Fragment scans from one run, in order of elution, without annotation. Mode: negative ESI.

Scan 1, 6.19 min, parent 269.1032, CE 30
(170.0753 98%)
(221.8320 100%)
(269.1066 95%)

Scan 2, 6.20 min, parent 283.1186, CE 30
(283.1830 1%)
(283.1983 1%)
(283.2642 100%)
(283.3467 1%)

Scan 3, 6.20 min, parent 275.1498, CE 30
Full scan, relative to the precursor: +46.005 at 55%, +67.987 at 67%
(59.0138 100%)
(99.0453 26%)
(275.1524 89%)

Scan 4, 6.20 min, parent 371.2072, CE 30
(59.0139 100%)
(70.9985 27%)
(87.0086 59%)
(118.0974 27%)
(144.1131 26%)
(276.0212 30%)
(295.2679 28%)
(371.2060 32%)

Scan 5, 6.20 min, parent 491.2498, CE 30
(59.0140 100%)
(61.9885 74%)
(87.0091 52%)
(99.0453 86%)
(261.0744 44%)
(292.0468 49%)

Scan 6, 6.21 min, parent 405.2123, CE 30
(57.9288 19%)
(59.0138 100%)
(266.1423 18%)
(293.2357 19%)

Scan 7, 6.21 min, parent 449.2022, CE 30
(57.0345 71%)
(59.0140 96%)
(61.9884 100%)
(87.0086 71%)
(287.2995 56%)
(291.3645 60%)
(367.2761 74%)

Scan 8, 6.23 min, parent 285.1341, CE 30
(59.0138 100%)

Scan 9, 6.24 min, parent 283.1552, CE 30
(283.1829 1%)
(283.1984 1%)
(283.2643 100%)
(283.3292 1%)
(283.3462 1%)

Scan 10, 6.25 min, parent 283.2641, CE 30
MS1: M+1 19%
(283.1828 1%)
(283.2642 100%)
(283.3469 1%)

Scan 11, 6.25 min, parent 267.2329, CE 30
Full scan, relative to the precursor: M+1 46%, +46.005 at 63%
(56.9249 5%)
(95.9505 6%)
(131.9288 5%)
(267.2327 100%)

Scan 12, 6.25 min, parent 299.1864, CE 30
(55.9598 33%)
(59.0139 87%)
(87.0088 66%)
(142.1315 30%)
(193.8718 29%)
(217.0016 46%)
(299.1888 100%)

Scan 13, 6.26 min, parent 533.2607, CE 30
(59.0138 100%)
(61.9883 77%)
(66.0126 47%)
(165.0440 40%)
(361.1328 95%)

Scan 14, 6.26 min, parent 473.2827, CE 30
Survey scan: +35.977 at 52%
(59.0139 18%)
(61.9883 7%)
(87.0089 6%)
(97.0658 6%)
(99.0452 6%)
(407.1071 6%)
(473.2816 100%)

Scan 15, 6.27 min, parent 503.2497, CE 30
(54.4956 32%)
(59.0140 100%)
(61.9883 46%)
(108.8296 28%)
(214.6331 35%)
(302.0050 32%)

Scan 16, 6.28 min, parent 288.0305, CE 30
(59.0138 100%)
(203.9725 11%)
(227.9733 18%)
(228.9803 5%)

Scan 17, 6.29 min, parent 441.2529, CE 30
(59.0139 20%)
(61.9883 12%)
(87.0089 10%)
(130.0492 10%)
(283.2658 15%)
(441.2550 100%)

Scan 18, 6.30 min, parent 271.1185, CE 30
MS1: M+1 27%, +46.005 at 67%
(57.0349 20%)
(59.0139 41%)
(87.0088 52%)
(115.8541 22%)
(213.1488 29%)
(227.1289 28%)
(271.1212 100%)

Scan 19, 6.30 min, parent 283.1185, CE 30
(283.1823 1%)
(283.2643 100%)
(283.3465 1%)

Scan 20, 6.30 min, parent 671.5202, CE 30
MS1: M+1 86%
(283.2646 100%)
(283.3019 8%)
(284.2670 6%)
(365.2672 44%)
(366.2685 7%)
(386.8629 4%)
(492.7951 4%)
(572.2467 5%)
(589.5158 34%)
(590.5274 8%)

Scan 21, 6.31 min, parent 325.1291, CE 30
(66.0692 95%)
(102.9573 100%)

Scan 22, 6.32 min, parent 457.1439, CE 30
(59.0138 100%)
(61.9882 36%)
(283.2633 26%)
(289.2035 32%)
(305.0928 24%)
(345.2529 23%)
(425.1555 67%)
(426.1505 40%)

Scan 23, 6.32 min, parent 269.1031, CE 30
(269.1417 15%)
(269.1776 19%)
(269.2126 74%)
(269.2493 100%)

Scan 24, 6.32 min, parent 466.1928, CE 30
(59.0138 20%)
(59.0457 18%)
(61.9883 100%)
(241.0179 16%)
(298.1880 17%)

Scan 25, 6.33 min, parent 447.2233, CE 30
(59.0137 32%)
(61.9883 7%)
(86.1040 7%)
(141.0172 40%)
(283.2644 100%)
(365.2670 68%)

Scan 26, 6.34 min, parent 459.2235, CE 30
(59.0138 100%)
(61.9885 26%)
(90.0451 18%)
(158.8053 21%)
(269.0482 21%)
(283.2648 59%)
(315.0912 21%)
(356.2439 19%)
(362.1861 19%)
(459.2281 47%)

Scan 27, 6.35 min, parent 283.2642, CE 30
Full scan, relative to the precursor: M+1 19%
(283.2643 100%)
(283.3470 1%)

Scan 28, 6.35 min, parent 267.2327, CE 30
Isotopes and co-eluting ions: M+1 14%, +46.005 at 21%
(210.8370 5%)
(267.2327 100%)

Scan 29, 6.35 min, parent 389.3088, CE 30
(51.8015 5%)
(55.3311 6%)
(55.8211 6%)
(59.0138 100%)
(68.6703 6%)
(87.0089 12%)
(165.3067 6%)
(363.5608 7%)

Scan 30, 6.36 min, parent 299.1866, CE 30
(59.0139 51%)
(87.0089 37%)
(213.2268 22%)
(217.0028 100%)
(299.1902 76%)

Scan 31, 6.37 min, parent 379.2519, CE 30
(57.0344 21%)
(61.9885 27%)
(181.8277 15%)
(283.2654 100%)

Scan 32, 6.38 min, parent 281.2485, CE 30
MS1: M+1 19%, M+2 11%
(116.9723 1%)
(281.2485 100%)

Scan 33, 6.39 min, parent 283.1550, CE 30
(283.1836 1%)
(283.1988 1%)
(283.2643 100%)
(283.3465 1%)

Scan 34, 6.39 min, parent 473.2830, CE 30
(59.0138 32%)
(61.9882 10%)
(87.0086 10%)
(458.3553 8%)
(473.2842 100%)

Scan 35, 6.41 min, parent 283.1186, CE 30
(283.2643 100%)
(283.3298 1%)
(283.3463 1%)

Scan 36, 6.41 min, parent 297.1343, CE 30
(215.0938 100%)

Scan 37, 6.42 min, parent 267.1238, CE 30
(95.9834 100%)
(267.1202 81%)

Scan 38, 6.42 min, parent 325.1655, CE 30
(60.9523 92%)
(131.0606 100%)
(155.1478 81%)

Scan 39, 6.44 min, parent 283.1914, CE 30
(283.1991 1%)
(283.2643 100%)
(283.3465 1%)

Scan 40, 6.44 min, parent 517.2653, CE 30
(59.0137 100%)
(61.9886 82%)
(73.0598 64%)
(97.0658 72%)
(100.9328 66%)
(161.9097 64%)
(361.4020 54%)

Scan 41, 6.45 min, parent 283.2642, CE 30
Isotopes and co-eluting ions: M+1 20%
(283.1840 1%)
(283.1989 1%)
(283.2642 100%)
(283.3464 1%)

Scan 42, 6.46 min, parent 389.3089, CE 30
(59.0138 100%)
(62.3690 7%)
(80.7092 6%)
(87.0087 9%)
(124.7167 5%)
(247.6469 6%)

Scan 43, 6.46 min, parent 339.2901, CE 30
(59.0139 13%)
(99.1142 9%)
(211.2552 11%)
(239.1040 11%)
(339.2881 100%)

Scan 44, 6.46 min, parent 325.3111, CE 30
(106.9491 10%)
(135.8448 10%)
(161.0112 12%)
(325.3134 100%)

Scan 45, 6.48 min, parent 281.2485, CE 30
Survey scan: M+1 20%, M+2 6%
(281.1407 1%)
(281.1830 1%)
(281.2486 100%)
(281.3122 1%)
(281.3299 1%)

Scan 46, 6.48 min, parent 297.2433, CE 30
(92.9947 5%)
(297.2438 100%)

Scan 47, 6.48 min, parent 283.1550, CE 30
(283.1992 1%)
(283.2643 100%)
(283.3468 1%)

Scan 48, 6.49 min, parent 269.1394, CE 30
(245.0369 100%)

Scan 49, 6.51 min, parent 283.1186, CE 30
(282.2531 1%)
(283.1979 1%)
(283.2643 100%)
(283.3465 1%)

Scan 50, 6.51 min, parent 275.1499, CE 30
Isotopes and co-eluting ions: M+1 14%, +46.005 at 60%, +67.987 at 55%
(59.0139 77%)
(99.0454 30%)
(220.7990 32%)
(275.1519 100%)

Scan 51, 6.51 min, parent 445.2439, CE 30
(59.0138 100%)
(445.2437 36%)

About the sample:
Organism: Caenorhabditis elegans
Acquired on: Thermo Orbitrap ID-X Tribrid
Study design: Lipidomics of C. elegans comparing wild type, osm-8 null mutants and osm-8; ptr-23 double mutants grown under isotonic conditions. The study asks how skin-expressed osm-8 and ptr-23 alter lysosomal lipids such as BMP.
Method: negative mode lipidomics, C18
Time: day 1 adult
Medium: NGM plates with OP50, 51 mM NaCl
Genotype: osm-8(dr170) mutant
Material: whole worms (day 1 adults)
Dataset: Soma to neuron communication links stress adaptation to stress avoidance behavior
